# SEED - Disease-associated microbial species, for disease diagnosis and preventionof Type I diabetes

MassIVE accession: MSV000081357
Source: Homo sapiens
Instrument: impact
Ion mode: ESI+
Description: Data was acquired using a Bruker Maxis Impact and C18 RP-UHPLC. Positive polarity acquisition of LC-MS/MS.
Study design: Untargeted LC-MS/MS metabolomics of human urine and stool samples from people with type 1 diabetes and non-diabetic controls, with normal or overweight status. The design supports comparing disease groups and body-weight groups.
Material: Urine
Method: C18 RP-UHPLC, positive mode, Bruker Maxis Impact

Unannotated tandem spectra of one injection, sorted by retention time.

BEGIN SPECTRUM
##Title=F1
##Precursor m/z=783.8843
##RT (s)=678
M/Z|norm. int.
226.956|0.02
313.204|0.01
380.254|0.01
409.278|0.01
438.296|0.01
445.235|0.01
612.429|0.01
667.460|0.01
667.789|0.01
668.133|0.01
701.512|0.01
702.537|0.01
764.127|0.01
764.202|0.22
764.536|0.29
764.782|0.01
764.873|0.19
765.209|0.08
765.535|0.03
765.857|0.01
773.736|0.01
778.198|0.01
779.945|0.01
780.138|0.01
780.336|0.01
781.536|0.01
781.607|0.02
782.055|0.02
782.310|0.03
783.884|1.00
END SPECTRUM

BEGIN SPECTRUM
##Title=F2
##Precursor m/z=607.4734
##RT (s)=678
M/Z|norm. int.
129.990|0.11
158.966|0.14
197.978|0.06
226.956|0.06
265.964|0.12
292.199|0.05
325.215|1.00
326.219|0.25
327.231|0.97
328.232|0.26
337.111|0.04
589.466|0.03
590.484|0.04
604.085|0.08
604.413|0.04
604.520|0.13
605.383|0.03
605.438|0.09
605.492|0.11
607.474|0.88
END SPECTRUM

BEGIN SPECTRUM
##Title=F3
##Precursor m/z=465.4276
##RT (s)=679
M/Z|norm. int.
90.977|0.07
158.967|0.05
462.416|0.07
462.511|0.03
463.418|0.07
465.427|1.00
END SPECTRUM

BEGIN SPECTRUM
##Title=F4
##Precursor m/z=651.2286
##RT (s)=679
M/Z|norm. int.
158.968|0.04
226.953|0.08
255.238|0.03
337.109|1.00
338.113|0.18
581.457|0.04
588.536|0.04
647.783|0.03
648.117|0.55
648.382|0.04
648.451|0.65
648.579|0.06
648.786|0.43
649.120|0.17
649.462|0.13
649.542|0.04
END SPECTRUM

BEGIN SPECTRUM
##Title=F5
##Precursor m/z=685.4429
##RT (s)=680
M/Z|norm. int.
667.465|0.07
667.797|0.05
668.132|0.02
668.467|0.01
685.443|1.00
END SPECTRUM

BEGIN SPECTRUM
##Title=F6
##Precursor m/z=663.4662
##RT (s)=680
M/Z|norm. int.
117.092|0.26
186.127|0.20
313.202|0.23
331.213|0.19
342.225|0.21
351.230|0.31
371.245|0.25
380.250|0.46
380.754|0.18
389.252|0.42
409.272|0.44
409.772|0.38
438.293|0.80
438.795|0.35
439.209|0.28
447.297|0.58
467.315|0.58
467.814|0.31
495.271|1.00
496.275|0.45
496.334|0.45
496.837|0.36
505.342|0.33
525.357|0.38
525.862|0.28
551.335|0.89
552.338|0.32
554.380|0.25
563.386|0.21
607.395|0.43
608.405|0.24
621.427|0.29
661.461|0.18
663.469|0.91
END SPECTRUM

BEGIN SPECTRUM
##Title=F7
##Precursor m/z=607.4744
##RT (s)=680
M/Z|norm. int.
90.978|0.04
158.967|0.06
226.954|0.05
265.967|0.12
291.195|0.05
325.216|1.00
326.216|0.18
327.230|0.95
328.234|0.24
329.236|0.04
603.750|0.07
604.082|0.08
604.427|0.06
604.475|0.07
604.512|0.06
605.431|0.13
605.499|0.10
607.474|0.90
END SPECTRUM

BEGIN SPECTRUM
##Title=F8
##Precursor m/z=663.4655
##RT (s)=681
M/Z|norm. int.
117.092|0.18
157.105|0.10
186.126|0.12
331.214|0.13
351.228|0.18
371.245|0.19
380.251|0.36
380.751|0.17
389.254|0.40
409.271|0.53
409.774|0.29
429.291|0.14
438.294|0.51
438.797|0.25
439.209|0.44
447.297|0.40
467.313|0.53
467.818|0.28
495.271|1.00
496.275|0.46
496.335|0.33
496.840|0.18
505.340|0.24
525.359|0.19
525.860|0.16
551.332|0.73
552.337|0.32
554.380|0.17
563.382|0.14
583.396|0.12
607.395|0.34
608.402|0.20
621.426|0.13
661.458|0.12
663.470|0.76
END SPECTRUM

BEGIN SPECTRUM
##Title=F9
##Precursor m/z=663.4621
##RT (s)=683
M/Z|norm. int.
117.092|0.07
157.103|0.05
175.134|0.07
186.126|0.05
313.200|0.06
351.230|0.10
371.246|0.06
380.250|0.14
380.750|0.06
389.253|0.15
409.271|0.23
409.773|0.11
438.293|0.23
438.794|0.08
439.210|0.33
440.213|0.08
447.298|0.17
467.313|0.17
467.814|0.07
495.271|1.00
496.275|0.35
496.337|0.14
496.841|0.08
505.339|0.08
525.354|0.13
525.862|0.07
551.333|0.65
552.338|0.23
554.380|0.08
554.880|0.05
583.401|0.06
607.397|0.39
608.403|0.19
621.424|0.06
661.541|0.08
663.468|0.42
END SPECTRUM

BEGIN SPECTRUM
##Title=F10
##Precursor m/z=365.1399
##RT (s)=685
M/Z|norm. int.
90.978|0.30
158.966|0.23
226.954|0.07
243.101|0.05
365.139|1.00
END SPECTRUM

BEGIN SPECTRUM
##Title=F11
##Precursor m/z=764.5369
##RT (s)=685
M/Z|norm. int.
101.073|0.02
226.963|0.01
313.202|0.01
409.260|0.01
438.292|0.01
447.297|0.01
621.417|0.01
693.581|0.03
694.575|0.01
761.006|0.01
761.542|0.01
761.591|0.02
761.921|0.01
762.128|0.04
762.326|0.03
762.528|0.03
762.612|0.02
762.724|0.01
762.932|0.02
763.035|0.01
764.537|1.00
END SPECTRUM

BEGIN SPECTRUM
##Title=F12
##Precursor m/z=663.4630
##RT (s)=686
M/Z|norm. int.
117.092|0.19
157.106|0.12
175.133|0.15
186.126|0.13
313.202|0.13
351.227|0.29
371.246|0.12
380.247|0.22
380.753|0.23
389.255|0.27
409.269|0.43
409.777|0.23
438.294|0.35
438.791|0.23
447.296|0.29
467.312|0.51
467.816|0.17
495.271|0.33
496.335|0.37
496.836|0.20
505.343|0.24
525.355|0.14
525.855|0.19
551.336|0.15
554.384|0.14
563.379|0.24
621.418|0.22
660.551|0.20
661.459|0.13
661.540|0.26
663.471|1.00
END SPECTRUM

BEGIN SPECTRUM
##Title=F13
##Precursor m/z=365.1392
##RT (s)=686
M/Z|norm. int.
90.979|0.39
105.035|0.04
158.965|0.20
226.953|0.06
243.102|0.06
363.179|0.03
365.139|1.00
END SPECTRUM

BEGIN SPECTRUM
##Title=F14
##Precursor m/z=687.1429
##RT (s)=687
M/Z|norm. int.
186.126|0.01
667.464|0.09
667.799|0.08
668.130|0.05
668.467|0.03
683.917|0.01
685.444|0.42
685.549|0.02
687.145|1.00
END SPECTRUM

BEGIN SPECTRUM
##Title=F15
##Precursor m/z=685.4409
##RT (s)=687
M/Z|norm. int.
158.963|0.02
403.252|0.03
438.793|0.02
467.817|0.02
615.441|0.02
620.435|0.02
667.459|0.15
667.796|0.15
668.130|0.09
679.473|0.02
682.487|0.02
682.564|0.03
683.423|0.04
683.537|0.03
685.443|1.00
END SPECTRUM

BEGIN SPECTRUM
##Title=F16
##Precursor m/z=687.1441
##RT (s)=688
M/Z|norm. int.
403.246|0.01
438.292|0.01
448.293|0.01
467.316|0.01
667.461|0.08
667.797|0.04
668.134|0.03
668.470|0.02
683.436|0.01
683.923|0.01
684.462|0.01
685.254|0.01
685.442|0.19
685.554|0.01
687.146|1.00
END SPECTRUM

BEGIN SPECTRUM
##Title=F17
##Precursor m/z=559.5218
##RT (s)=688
M/Z|norm. int.
158.969|0.01
216.925|0.02
540.477|0.01
556.469|0.02
557.446|0.02
557.491|0.03
559.522|1.00
END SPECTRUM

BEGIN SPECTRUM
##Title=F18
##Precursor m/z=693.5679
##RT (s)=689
M/Z|norm. int.
115.037|0.04
216.926|0.04
226.954|0.06
353.269|0.04
385.241|0.04
601.514|0.03
625.528|0.02
667.462|0.24
667.700|0.02
667.798|0.37
668.131|0.30
668.462|0.13
668.798|0.03
690.557|0.05
691.464|0.05
691.546|0.04
691.798|0.06
693.570|1.00
END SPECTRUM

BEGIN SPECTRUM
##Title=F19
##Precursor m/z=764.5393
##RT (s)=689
M/Z|norm. int.
226.953|0.06
438.294|0.02
625.521|0.01
686.811|0.01
693.570|0.04
694.573|0.02
761.174|0.01
761.556|0.03
761.923|0.04
762.127|0.04
762.326|0.06
762.517|0.07
762.726|0.02
762.919|0.02
763.003|0.01
764.536|1.00
END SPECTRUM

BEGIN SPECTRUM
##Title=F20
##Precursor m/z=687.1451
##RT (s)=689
M/Z|norm. int.
409.273|0.01
438.290|0.01
447.299|0.01
667.464|0.04
667.796|0.03
668.130|0.02
668.462|0.01
668.800|0.01
685.441|0.07
687.145|1.00
END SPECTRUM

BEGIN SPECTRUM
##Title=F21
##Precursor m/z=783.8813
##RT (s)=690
M/Z|norm. int.
226.953|0.01
438.295|0.01
467.316|0.01
467.815|0.01
496.335|0.01
764.200|0.01
764.545|0.01
780.538|0.01
782.041|0.01
782.183|0.01
782.304|0.01
783.883|1.00
END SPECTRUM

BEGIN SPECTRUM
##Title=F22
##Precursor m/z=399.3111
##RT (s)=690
M/Z|norm. int.
129.990|0.11
397.308|0.04
397.475|0.03
399.312|1.00
END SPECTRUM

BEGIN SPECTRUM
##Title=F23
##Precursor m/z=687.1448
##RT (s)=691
M/Z|norm. int.
667.465|0.02
667.797|0.01
668.132|0.01
685.445|0.03
687.145|1.00
END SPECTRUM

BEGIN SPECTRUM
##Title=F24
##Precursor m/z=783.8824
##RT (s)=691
M/Z|norm. int.
438.296|0.01
467.313|0.01
496.339|0.01
525.861|0.01
764.202|0.01
764.533|0.01
764.872|0.01
780.544|0.01
782.301|0.01
782.352|0.01
783.883|1.00
END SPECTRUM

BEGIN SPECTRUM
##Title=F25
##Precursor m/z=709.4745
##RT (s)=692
M/Z|norm. int.
365.139|0.28
366.142|0.06
686.810|0.86
687.144|1.00
687.391|0.02
687.481|0.68
687.812|0.34
688.146|0.14
688.484|0.03
706.481|0.03
706.598|0.02
707.498|0.11
707.576|0.02
END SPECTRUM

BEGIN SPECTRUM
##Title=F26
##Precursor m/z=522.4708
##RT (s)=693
M/Z|norm. int.
502.440|0.02
504.384|0.02
504.461|0.65
505.465|0.28
506.469|0.05
520.458|0.04
522.471|1.00
END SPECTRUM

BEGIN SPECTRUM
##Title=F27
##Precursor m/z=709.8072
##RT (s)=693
M/Z|norm. int.
365.139|0.21
366.140|0.04
686.728|0.03
686.810|0.90
687.143|1.00
687.478|0.64
687.815|0.35
688.151|0.12
688.481|0.03
706.490|0.03
707.497|0.10
END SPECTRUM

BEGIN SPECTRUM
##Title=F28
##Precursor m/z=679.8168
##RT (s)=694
M/Z|norm. int.
117.094|0.05
322.207|0.02
331.218|0.02
337.108|0.43
338.110|0.08
342.224|0.03
351.223|0.03
351.730|0.02
365.140|1.00
366.108|0.02
366.143|0.19
367.146|0.03
371.243|0.05
380.252|0.07
380.752|0.04
389.255|0.04
409.271|0.12
409.769|0.05
438.292|0.10
447.294|0.05
467.314|0.10
467.818|0.04
496.334|0.04
496.832|0.04
525.353|0.04
554.388|0.03
554.879|0.02
621.423|0.03
661.447|0.02
676.570|0.08
676.795|0.06
677.129|0.10
677.463|0.07
677.527|0.06
677.575|0.06
677.803|0.03
END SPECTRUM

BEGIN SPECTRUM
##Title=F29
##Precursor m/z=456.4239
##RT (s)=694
M/Z|norm. int.
161.135|0.04
438.409|0.04
439.401|0.07
453.433|0.04
453.525|0.35
454.452|0.04
454.534|0.09
456.423|1.00
END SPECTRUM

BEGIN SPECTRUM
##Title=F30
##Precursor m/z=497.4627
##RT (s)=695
M/Z|norm. int.
70.067|0.44
90.977|0.65
112.088|1.00
113.092|0.08
158.965|0.78
226.953|0.82
365.135|0.05
386.379|0.36
387.384|0.11
476.434|0.05
480.446|0.06
494.465|0.29
494.533|0.09
494.570|0.05
495.466|0.16
497.463|0.32
END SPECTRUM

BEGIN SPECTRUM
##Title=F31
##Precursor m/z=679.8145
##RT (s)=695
M/Z|norm. int.
117.092|0.08
175.133|0.03
226.952|0.03
313.203|0.04
337.107|0.47
338.111|0.10
342.223|0.03
351.228|0.05
365.139|1.00
366.143|0.24
367.145|0.03
371.243|0.05
380.247|0.10
380.751|0.04
389.253|0.07
409.272|0.12
409.772|0.08
438.295|0.11
438.795|0.05
447.295|0.08
448.296|0.03
467.313|0.12
467.812|0.06
496.337|0.07
496.836|0.04
505.342|0.05
525.354|0.05
554.379|0.04
554.882|0.04
583.400|0.04
583.912|0.03
676.570|0.07
676.796|0.03
677.132|0.06
677.468|0.09
677.572|0.09
END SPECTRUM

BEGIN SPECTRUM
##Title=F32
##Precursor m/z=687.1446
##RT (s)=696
M/Z|norm. int.
685.442|0.01
687.144|1.00
END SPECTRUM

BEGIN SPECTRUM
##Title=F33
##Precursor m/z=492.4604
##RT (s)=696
M/Z|norm. int.
70.067|0.02
90.978|0.01
112.088|0.03
386.377|0.01
452.477|0.01
489.367|0.01
489.424|0.02
490.307|0.01
490.445|0.19
490.539|0.01
492.459|1.00
END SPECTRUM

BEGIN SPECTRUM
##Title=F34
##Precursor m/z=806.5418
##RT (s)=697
M/Z|norm. int.
226.954|0.06
265.963|0.03
687.141|0.03
783.547|0.86
783.881|1.00
784.216|0.72
784.550|0.38
784.668|0.02
784.887|0.19
785.222|0.07
791.353|0.03
791.549|0.02
803.221|0.03
END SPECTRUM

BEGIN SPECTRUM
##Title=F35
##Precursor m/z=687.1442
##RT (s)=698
M/Z|norm. int.
686.443|0.01
686.555|0.01
686.809|0.89
687.144|1.00
687.300|0.01
687.478|0.71
END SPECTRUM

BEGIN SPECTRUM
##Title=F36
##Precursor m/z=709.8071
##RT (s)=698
M/Z|norm. int.
365.139|0.12
366.140|0.03
686.810|0.95
687.144|1.00
687.479|0.70
687.813|0.37
688.149|0.12
688.481|0.04
706.153|0.03
706.489|0.04
706.830|0.03
707.496|0.06
END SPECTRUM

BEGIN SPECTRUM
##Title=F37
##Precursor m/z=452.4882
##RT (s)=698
M/Z|norm. int.
200.202|0.05
228.235|0.03
256.268|0.03
450.360|0.03
450.414|0.40
452.487|1.00
END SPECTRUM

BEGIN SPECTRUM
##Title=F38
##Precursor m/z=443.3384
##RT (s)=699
M/Z|norm. int.
90.979|0.02
107.968|0.02
129.990|0.06
179.066|0.05
259.036|0.04
315.104|0.05
333.111|0.03
337.107|0.05
389.174|0.07
440.426|0.03
441.319|0.03
441.440|0.03
443.338|1.00
END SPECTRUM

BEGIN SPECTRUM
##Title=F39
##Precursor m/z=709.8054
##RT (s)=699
M/Z|norm. int.
365.138|0.12
366.143|0.02
686.810|0.90
687.144|1.00
687.479|0.72
687.812|0.33
688.147|0.13
688.486|0.04
706.157|0.05
706.492|0.06
706.828|0.05
707.162|0.02
707.498|0.07
END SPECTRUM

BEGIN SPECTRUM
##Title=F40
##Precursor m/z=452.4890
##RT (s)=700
M/Z|norm. int.
200.202|0.02
228.231|0.03
256.267|0.04
270.315|0.02
284.297|0.02
449.412|0.02
450.411|0.34
452.487|1.00
END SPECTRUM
